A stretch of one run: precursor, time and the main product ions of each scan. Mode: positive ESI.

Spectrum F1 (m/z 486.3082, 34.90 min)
97.024 107
120.964 104
145.998 158
176.992 933
195.003 117
394.439 117
425.240 121
443.254 1000
444.258 211
445.264 114

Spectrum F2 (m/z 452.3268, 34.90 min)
98.986 49
127.049 49
201.029 51
280.300 1000
281.302 195
298.311 390
299.309 70
375.063 51
378.282 51
449.285 92

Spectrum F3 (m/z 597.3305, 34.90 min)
104.108 1000
158.962 784
165.044 433
166.064 417
184.071 900
226.953 784
251.997 383
272.030 383
471.295 567
595.465 483

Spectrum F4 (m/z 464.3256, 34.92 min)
138.128 32
155.014 40
194.190 45
292.300 1000
293.303 228
310.312 249
311.317 91
390.275 61
391.281 40
446.300 56

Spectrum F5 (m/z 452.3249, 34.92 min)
155.010 125
280.299 1000
281.303 245
282.303 85
298.311 317
299.311 116
367.394 54
378.277 141
434.292 58
449.285 103

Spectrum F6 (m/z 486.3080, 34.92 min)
120.967 123
145.998 194
176.992 815
178.000 81
195.002 155
363.284 142
365.290 81
413.215 81
425.244 113
443.252 1000

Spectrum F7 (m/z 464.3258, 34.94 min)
97.100 43
98.982 38
155.010 58
194.190 39
198.053 40
292.301 1000
293.303 201
310.310 178
390.276 85
446.310 47

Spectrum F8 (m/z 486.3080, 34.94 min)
120.966 165
176.993 1000
177.993 89
194.999 247
319.166 82
363.290 179
425.249 113
443.251 849
445.264 172
484.302 93

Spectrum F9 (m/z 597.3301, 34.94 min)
104.108 1000
106.063 500
226.953 896
276.197 521
435.186 833
471.282 937
530.341 687
531.363 521
594.499 521
595.498 625

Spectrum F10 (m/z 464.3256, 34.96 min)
95.085 48
109.101 36
155.007 72
210.095 38
226.947 35
292.299 1000
293.303 184
294.307 50
310.311 334
390.273 76

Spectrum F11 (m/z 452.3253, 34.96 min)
155.008 104
155.035 37
210.944 37
280.299 1000
281.304 151
298.310 251
299.313 70
378.282 146
449.285 64
450.278 49

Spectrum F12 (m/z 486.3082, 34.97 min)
104.106 99
120.967 141
176.992 809
195.003 233
422.718 130
425.251 111
426.243 179
443.254 1000
444.253 340
445.265 99

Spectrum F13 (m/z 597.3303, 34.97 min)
104.107 907
129.987 280
146.979 453
184.073 667
226.948 1000
243.111 293
350.294 293
381.307 427
480.163 320
564.328 293

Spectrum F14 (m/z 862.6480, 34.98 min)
226.951 145
264.267 864
265.271 120
282.271 141
502.501 132
520.507 1000
521.511 542
522.510 194
538.524 128
725.526 120

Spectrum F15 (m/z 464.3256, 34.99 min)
98.984 48
109.101 41
121.104 40
124.999 43
155.011 103
292.299 1000
293.304 190
310.308 335
311.311 70
390.273 65

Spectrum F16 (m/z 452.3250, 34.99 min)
128.969 40
155.011 84
280.301 1000
281.303 280
282.303 95
298.310 312
299.317 54
378.275 104
434.302 56
449.289 47

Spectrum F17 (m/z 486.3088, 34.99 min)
120.965 173
145.998 152
176.993 767
195.001 279
363.290 113
421.239 131
425.247 163
443.253 1000
444.257 265
445.267 152

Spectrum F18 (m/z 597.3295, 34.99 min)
104.110 413
121.026 413
150.048 429
226.952 1000
289.148 429
435.192 429
471.285 698
472.284 619
530.349 429
594.491 492

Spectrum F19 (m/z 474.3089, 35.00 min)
120.969 218
176.992 1000
177.996 131
195.004 131
351.285 131
413.246 194
431.253 698
432.257 206
433.267 151
434.253 123

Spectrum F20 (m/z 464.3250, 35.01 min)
99.102 57
155.009 126
208.208 52
226.946 64
292.301 1000
293.303 348
294.309 46
310.310 391
311.311 149
390.273 74

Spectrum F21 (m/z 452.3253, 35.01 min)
155.009 146
280.299 1000
281.303 301
282.305 53
298.310 278
299.315 79
313.280 39
378.272 49
449.289 50
450.295 62

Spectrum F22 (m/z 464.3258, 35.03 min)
155.012 90
184.070 50
185.123 40
255.103 40
292.300 1000
293.302 232
294.307 54
310.309 382
311.312 58
446.305 51

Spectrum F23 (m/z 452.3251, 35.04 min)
142.024 58
155.010 129
280.299 1000
281.304 240
282.303 61
298.310 221
299.310 75
378.269 77
449.283 81
450.289 101

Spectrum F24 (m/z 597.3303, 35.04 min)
104.107 909
146.982 1000
158.967 491
177.113 509
226.950 727
243.145 436
321.112 582
435.222 455
471.287 727
559.700 509

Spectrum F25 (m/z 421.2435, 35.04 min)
141.089 132
146.980 684
162.100 95
174.987 89
203.045 214
221.054 546
285.108 158
321.140 530
322.151 141
419.181 1000

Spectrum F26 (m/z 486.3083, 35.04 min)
120.966 136
164.006 154
176.993 533
184.075 125
195.007 143
364.303 121
421.226 129
443.255 1000
444.259 397
445.273 169

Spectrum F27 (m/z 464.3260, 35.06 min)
142.028 66
155.012 158
226.954 54
292.299 1000
293.304 399
310.310 214
311.312 94
390.275 56
446.309 70
447.318 64

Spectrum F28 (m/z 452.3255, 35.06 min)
98.096 67
142.027 67
155.011 71
280.300 1000
281.302 203
298.310 216
299.319 67
379.280 80
449.284 170
450.294 89

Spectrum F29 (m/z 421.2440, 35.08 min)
120.967 158
146.981 1000
164.105 79
203.045 137
221.056 334
222.063 106
285.106 91
321.144 559
322.148 185
419.183 848

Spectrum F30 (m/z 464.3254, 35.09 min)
98.983 82
142.027 109
155.013 93
226.953 54
292.300 1000
293.302 127
310.309 247
311.314 86
331.165 61
390.278 63

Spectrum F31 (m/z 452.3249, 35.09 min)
155.006 324
280.301 1000
281.302 185
282.302 82
298.309 422
299.313 84
378.275 120
434.305 84
449.287 158
450.287 196

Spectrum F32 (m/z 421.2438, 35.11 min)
120.964 188
146.982 1000
171.015 106
203.043 314
221.053 526
222.058 135
281.145 110
285.112 323
321.144 771
419.183 355

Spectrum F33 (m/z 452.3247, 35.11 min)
98.983 80
112.048 67
155.010 96
156.014 67
280.301 1000
281.303 189
298.312 225
299.317 103
449.285 181
450.289 152

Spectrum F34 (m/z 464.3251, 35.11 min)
98.096 65
98.988 63
119.087 68
126.124 65
155.009 153
292.299 1000
293.305 177
294.298 65
310.311 169
390.270 112

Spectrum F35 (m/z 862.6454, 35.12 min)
252.275 126
264.268 775
265.275 174
362.926 130
502.498 338
503.501 225
504.504 106
520.508 1000
521.510 508
522.515 218

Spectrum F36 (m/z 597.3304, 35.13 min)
104.105 557
138.058 410
158.963 524
226.946 475
229.010 393
269.206 393
365.328 393
435.189 1000
453.201 754
469.277 524

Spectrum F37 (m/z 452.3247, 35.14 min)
111.044 48
155.009 115
280.299 1000
281.302 196
298.309 149
299.309 101
317.212 48
378.279 58
449.282 139
450.287 141

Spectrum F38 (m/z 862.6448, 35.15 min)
226.950 86
252.265 186
264.269 305
265.269 105
282.277 92
502.497 248
503.490 86
520.508 1000
521.510 550
523.522 94

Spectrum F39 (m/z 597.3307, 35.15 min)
104.106 1000
158.962 417
177.111 389
184.072 296
201.122 250
226.951 407
269.210 269
435.187 444
453.204 315
454.189 250

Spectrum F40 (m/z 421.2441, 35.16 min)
141.087 119
142.090 77
146.981 1000
164.995 80
203.045 190
204.049 77
221.056 527
321.145 607
322.155 98
419.187 164

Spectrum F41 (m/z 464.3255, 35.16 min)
95.091 90
115.096 97
226.948 82
265.085 146
292.300 1000
293.304 172
310.309 172
321.139 108
332.817 82
377.288 86

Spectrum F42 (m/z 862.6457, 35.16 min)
252.266 111
264.269 771
265.273 102
282.279 148
490.497 105
502.500 296
503.498 148
520.507 1000
521.508 418
522.517 162

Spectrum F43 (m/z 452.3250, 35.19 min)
155.009 105
280.299 1000
281.305 249
298.311 281
299.317 96
315.203 83
378.275 102
434.302 96
449.275 109
450.294 89

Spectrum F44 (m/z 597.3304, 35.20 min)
90.978 333
104.107 866
184.074 386
226.950 786
253.882 293
270.972 360
282.273 333
435.182 1000
573.910 293
595.392 426

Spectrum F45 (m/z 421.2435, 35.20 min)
120.965 137
123.079 91
141.090 260
146.982 649
203.044 179
221.057 533
227.001 84
321.145 1000
322.151 144
419.239 102

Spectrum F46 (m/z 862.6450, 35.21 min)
226.955 86
252.266 75
264.270 351
265.279 107
502.500 168
503.506 129
520.510 1000
521.513 314
522.513 92
844.607 95

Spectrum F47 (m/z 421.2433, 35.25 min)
120.967 91
122.098 95
141.089 99
142.109 95
146.982 1000
164.991 134
203.047 332
221.054 522
321.145 992
322.147 123

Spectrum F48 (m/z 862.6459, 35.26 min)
252.272 93
264.268 701
265.269 192
282.276 192
421.228 136
502.499 297
520.509 1000
521.506 316
522.508 178
538.521 93

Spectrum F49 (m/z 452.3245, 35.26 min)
142.027 86
155.012 106
157.079 80
265.113 86
280.299 1000
281.303 223
298.310 216
434.310 100
450.198 90
450.291 106

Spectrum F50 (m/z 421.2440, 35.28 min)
141.089 156
146.982 1000
203.044 129
204.062 183
221.054 693
222.058 102
235.139 75
321.145 949
322.150 194
353.101 65

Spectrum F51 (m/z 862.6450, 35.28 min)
184.074 98
226.954 94
264.267 565
265.272 152
282.277 98
491.487 96
502.501 158
520.509 1000
521.509 417
844.621 127

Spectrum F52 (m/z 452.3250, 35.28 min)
120.083 73
155.012 73
221.227 80
254.288 87
256.298 98
280.301 1000
281.304 175
298.306 309
316.179 91
378.277 120

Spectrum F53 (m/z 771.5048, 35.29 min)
164.008 143
184.074 1000
185.077 95
226.952 349
294.936 73
362.928 197
385.268 53
421.223 63
430.910 124
768.555 53

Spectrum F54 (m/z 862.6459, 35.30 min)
264.268 624
265.270 95
282.278 138
465.231 113
502.498 202
520.509 1000
521.513 375
522.501 103
844.614 84
859.527 107

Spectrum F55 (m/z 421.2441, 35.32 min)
120.965 81
141.090 183
146.982 1000
164.991 119
203.042 303
221.055 563
241.173 64
247.072 75
321.144 806
322.145 77

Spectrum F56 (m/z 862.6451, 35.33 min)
226.954 69
264.268 477
265.272 67
282.281 119
502.500 163
504.511 65
520.508 1000
521.511 473
522.514 148
725.566 94

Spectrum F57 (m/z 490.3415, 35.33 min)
95.086 111
146.980 127
173.019 192
318.315 1000
319.313 170
321.142 300
322.144 108
336.325 269
421.233 285
472.320 133

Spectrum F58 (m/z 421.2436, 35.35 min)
120.966 59
141.089 115
146.981 1000
147.986 54
203.045 158
221.055 605
222.063 46
241.179 68
321.144 953
322.148 188

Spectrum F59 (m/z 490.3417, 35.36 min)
121.101 115
146.979 172
151.146 118
221.064 131
275.273 124
318.317 1000
321.144 379
336.324 306
416.291 220
421.231 439

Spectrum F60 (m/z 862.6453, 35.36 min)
256.263 54
264.268 454
265.271 206
362.930 59
421.232 144
502.498 274
503.508 86
520.508 1000
521.512 406
522.512 171

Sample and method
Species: Homo sapiens
MS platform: maXis
Study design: Sputum samples from people with cystic fibrosis are compared with samples from non-CF (healthy) individuals by LC-MS/MS on a maXis instrument. The design supports a comparison of disease groups.
Sample: material: sputum; clinical group: cystic fibrosis; method: maXis instrument, HPLC
Title: CF sputum HPLC CF v non-CF maxis
